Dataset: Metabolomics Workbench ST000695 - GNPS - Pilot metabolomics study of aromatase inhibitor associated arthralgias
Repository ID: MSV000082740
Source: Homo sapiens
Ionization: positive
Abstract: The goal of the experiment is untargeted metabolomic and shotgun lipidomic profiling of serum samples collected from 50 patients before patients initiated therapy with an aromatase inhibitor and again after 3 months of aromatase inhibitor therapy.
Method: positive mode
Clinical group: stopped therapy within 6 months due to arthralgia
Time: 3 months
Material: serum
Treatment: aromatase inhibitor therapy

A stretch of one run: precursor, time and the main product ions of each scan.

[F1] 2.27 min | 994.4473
masses: [489.2159,506.2435,433.1569,377.0909,921.3727,865.3014,977.4266,377.3207]
heights: [100,30,19,18,9,8,5,5]

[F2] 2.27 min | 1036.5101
masses: [531.2742,548.2991,1036.5050,397.2032,119.0857]
heights: [100,42,32,5,4]

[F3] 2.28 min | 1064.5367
masses: [576.3307,531.2761,1064.5477,551.4258]
heights: [100,29,9,6]

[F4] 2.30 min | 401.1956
masses: [401.1961,289.0671,384.2241,281.2178,119.0873,240.2290,301.1379,265.1271,301.1492,135.0804,383.2728,360.1854,341.2273,120.0865]
heights: [100,7,5,3,2,2,2,2,2,1,1,1,1,1]

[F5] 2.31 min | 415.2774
masses: [295.1949,313.2059,355.2193,119.0857]
heights: [100,28,23,4]

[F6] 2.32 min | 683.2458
masses: [683.2466,195.0365,427.0109,445.0222,324.9054,295.1939,116.9668,232.9846,151.0960,546.3535,623.3318]
heights: [100,49,46,15,6,5,5,4,3,2,2]

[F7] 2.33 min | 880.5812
masses: [531.2742,548.2997,880.5931,350.3252,397.2012,333.3021,119.0855,151.0973]
heights: [100,46,19,10,8,6,6,4]

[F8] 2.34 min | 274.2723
masses: [239.2142,257.2662,227.1754,222.8967,222.7914,239.1620]
heights: [100,86,81,64,32,17]

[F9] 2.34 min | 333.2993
masses: [151.0960,275.0363,89.0616,195.0354,150.0631,298.2047,297.2136,59.0655,149.0531]
heights: [100,52,22,22,15,14,14,12,10]

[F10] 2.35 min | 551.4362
masses: [534.2923,295.1947,551.4368,119.0862,313.2044,120.0893,237.1623,491.2383,399.2126,235.1474,510.2038,266.1415,238.1667,310.1378]
heights: [100,82,58,26,21,16,8,8,6,6,5,5,5,5]

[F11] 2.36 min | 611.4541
masses: [295.1964,551.4328,313.2051,611.4463,576.4667,594.4759,558.4476,355.2161,569.4375,594.3678,278.2198,593.4736,280.2361]
heights: [100,91,28,27,25,20,11,10,8,7,5,4,4]

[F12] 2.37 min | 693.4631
masses: [693.4535,633.4326,573.4194,377.1969,591.4171,573.2620,633.2128,651.4443,437.2662,499.3269,195.0324,633.3762]
heights: [100,18,13,4,3,3,2,2,2,1,1,1]
